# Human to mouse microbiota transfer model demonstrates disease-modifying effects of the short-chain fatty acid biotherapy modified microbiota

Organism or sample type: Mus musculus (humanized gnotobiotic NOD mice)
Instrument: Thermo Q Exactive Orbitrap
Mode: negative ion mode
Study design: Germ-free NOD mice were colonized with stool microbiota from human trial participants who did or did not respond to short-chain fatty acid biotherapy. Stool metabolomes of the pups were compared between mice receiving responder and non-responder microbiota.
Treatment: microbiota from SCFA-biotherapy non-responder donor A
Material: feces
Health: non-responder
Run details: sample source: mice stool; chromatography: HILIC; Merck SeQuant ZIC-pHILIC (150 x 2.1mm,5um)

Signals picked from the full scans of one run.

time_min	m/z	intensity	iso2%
3.39	279.2072	1.3e7	-
3.39	281.2807	7.5e6	-
3.39	279.1745	6.2e6	-
3.40	557.4559	4.3e6	-
3.42	267.2328	1.6e7	-
3.42	343.2277	4.7e6	-
3.44	279.2327	1.8e9	-
3.44	281.2484	9.1e8	-
3.44	255.2328	5.0e8	-
3.44	284.2676	2.6e7	-
3.44	467.2768	9.3e6	-
3.44	445.3317	6.1e6	-
3.44	535.4723	5.9e6	-
3.45	277.2171	2.3e8	-
3.45	303.2329	8.3e7	-
3.45	559.4724	1.5e7	-
3.45	563.5023	6.5e6	-
3.45	633.5082	4.7e6	-
3.45	635.5234	4.3e6	-
3.47	301.2171	4.4e7	-
3.47	561.4879	1.3e7	-
3.47	509.2879	9.7e6	-
3.47	187.0974	3.8e6	-
3.48	257.2392	1.1e7	-
3.48	353.2692	4.7e6	-
3.48	251.2016	4.4e6	-
3.48	254.1251	4.1e6	-
3.50	279.2647	1.2e7	-
3.50	282.2080	3.4e6	-
3.51	253.2171	9.2e7	-
3.51	299.2591	5.8e7	-
3.51	453.2619	5.6e6	-
3.51	491.2780	5.5e6	-
3.51	239.2015	4.0e6	-
3.51	537.4872	3.8e6	-
3.51	521.4560	3.5e6	-
3.53	241.2171	2.7e8	2
3.53	227.2014	8.8e7	-
3.53	293.2120	1.3e7	-
3.53	268.2364	3.8e6	-
3.53	375.2530	3.5e6	-
3.54	295.2277	3.2e7	-
3.54	851.4766	5.0e6	-
3.56	300.2623	1.3e7	-
3.56	279.2829	1.1e7	-
3.56	549.3200	3.3e6	-
3.57	297.2433	8.3e7	-
3.57	279.2009	1.3e7	-
3.57	279.1810	8.3e6	-
3.57	320.2280	6.1e6	-
3.57	211.1339	4.9e6	-
3.57	469.3317	4.7e6	-
3.59	213.1858	1.6e7	-
3.59	271.2279	1.0e7	-
3.59	309.2070	4.9e6	-
3.60	469.2566	5.3e6	-
3.60	289.6299	4.1e6	-
3.60	293.1764	3.7e6	-
3.62	199.1701	2.0e7	-
3.65	281.6319	9.7e6	-
3.66	289.1279	1.2e7	-
3.68	486.2243	1.1e7	-
3.68	281.1968	4.1e6	-
3.69	313.2383	6.0e7	-
3.69	281.1304	3.1e7	-
3.69	311.2225	1.1e7	-
3.69	501.3174	4.1e6	-
3.69	283.1911	3.7e6	-
3.71	255.6347	4.1e6	-
3.71	519.3177	3.7e6	-
3.72	483.3115	1.7e7	-
3.72	583.2763	6.2e6	-
3.72	226.1119	5.8e6	-
3.72	316.2575	4.7e6	-
3.72	323.1243	4.3e6	-
3.72	312.2287	4.1e6	-
3.74	171.1389	3.5e6	-
3.75	247.1625	4.0e6	-
3.77	315.2542	2.0e7	-
3.78	279.2834	4.9e6	-
3.78	261.1782	3.8e6	-
3.80	255.1331	1.0e7	-
3.81	486.3302	1.1e7	-
3.83	179.0911	7.8e6	-
3.84	157.1232	1.3e7	-
3.84	531.2989	5.8e6	-
3.87	322.2436	5.3e6	-
3.87	359.1896	4.8e6	-
3.92	485.3268	3.1e7	-
3.92	482.2527	5.1e6	-
3.92	517.3019	5.0e6	-
3.92	498.2910	3.3e6	-
3.93	556.3263	3.9e6	-
3.96	297.1130	1.1e7	-
3.98	282.1383	9.9e7	-
3.99	566.2869	3.9e6	-
4.01	496.2695	3.5e6	-
4.04	389.2713	5.5e6	-
4.04	375.2913	5.4e6	-
4.05	565.2832	9.7e6	-
4.05	471.3471	8.3e6	-
4.05	476.2773	4.6e6	-
4.08	329.2326	1.5e7	-
4.08	279.1824	3.8e6	-
4.10	287.2227	4.2e6	-
4.13	330.2359	4.2e6	-
4.16	339.1560	1.9e7	-
4.16	331.2486	9.1e6	-
4.16	155.1076	4.7e6	-
4.19	438.2622	3.6e7	-
4.19	455.3525	1.1e7	-
4.21	403.2694	1.3e7	-
4.24	452.2779	2.7e7	-
4.24	439.2657	9.2e6	-
4.27	404.2734	3.7e6	-
4.30	282.6399	3.5e7	-
4.30	488.3458	9.9e6	-
4.31	457.3683	2.9e7	-
4.33	279.2834	3.6e6	-
4.36	313.1080	5.1e6	-
4.37	487.3423	2.7e7	-
4.37	472.3511	3.3e6	-
4.42	290.1358	2.8e7	-
4.42	297.1712	2.0e7	-
4.42	424.2468	1.1e7	-
4.42	391.2126	3.7e6	-
4.43	241.0870	6.5e6	-
4.43	456.3561	3.9e6	-
4.45	809.4681	4.1e6	-
4.45	296.1636	3.8e6	-
4.46	297.6728	8.5e6	-
4.46	595.3498	6.3e6	-
4.49	473.3627	1.5e7	-
4.51	458.3716	9.6e6	-
4.51	517.3181	5.9e6	-
4.51	449.3269	4.7e6	-
4.52	515.2870	6.8e6	-
4.55	251.0560	1.4e7	-
4.55	405.2645	1.3e7	-
4.55	261.1274	3.6e6	-
4.58	514.2839	2.1e7	-
4.58	393.2276	8.1e6	-
4.58	502.3251	6.0e6	-
4.58	340.1593	3.8e6	-
4.60	391.2852	6.6e7	5
4.60	503.3376	1.3e7	-
4.60	406.2677	4.3e6	-
4.60	182.0458	4.1e6	-
4.61	229.1555	8.8e6	-
4.61	489.3560	5.2e6	-
4.61	445.1996	3.3e6	-
4.67	491.2858	1.5e7	-
4.67	619.2980	7.0e6	-
4.67	227.1290	6.9e6	-
4.67	369.2277	4.8e6	-
4.67	581.2773	4.5e6	-
4.67	387.2389	4.4e6	-
4.67	601.2876	4.1e6	-
4.67	309.1465	4.0e6	-
4.69	249.1496	1.1e8	-
4.69	409.2228	1.9e7	-
4.69	367.2123	1.1e7	-
4.69	327.2168	1.0e7	-
4.69	427.2340	1.0e7	-
4.69	458.2762	9.8e6	-
4.69	300.1404	9.6e6	-
4.69	411.2385	8.6e6	-
4.69	385.2236	8.3e6	-
4.69	407.2072	7.1e6	-
4.69	187.0886	6.6e6	-
4.69	194.0781	6.5e6	-
4.69	186.0810	5.8e6	-
4.69	347.2444	4.6e6	-
4.69	353.1969	4.6e6	-
4.69	271.1554	4.6e6	-
4.69	228.6345	4.5e6	-
4.69	128.0352	4.5e6	-
4.69	373.2590	4.4e6	-
4.69	423.2024	4.2e6	-
4.69	432.2424	3.8e6	-
4.69	429.2490	3.6e6	-
4.69	375.1839	3.6e6	-
4.69	203.1001	3.5e6	-
4.69	507.5927	3.4e6	-
4.69	162.0230	3.4e6	-
4.69	373.1679	3.4e6	-
4.69	565.3234	3.3e6	-
4.70	196.0939	3.9e7	-
4.70	257.1473	3.4e7	-
4.70	499.3064	2.6e7	-
4.70	393.1952	1.9e7	-
4.70	234.1095	1.3e7	-
4.70	263.1297	1.0e7	-
4.70	273.1708	9.4e6	-
4.70	264.1385	8.9e6	-
4.70	515.2952	6.7e6	-
4.70	391.1799	6.5e6	-
4.70	203.0838	5.9e6	-
4.70	275.1139	4.8e6	-
4.70	384.5955	4.2e6	-
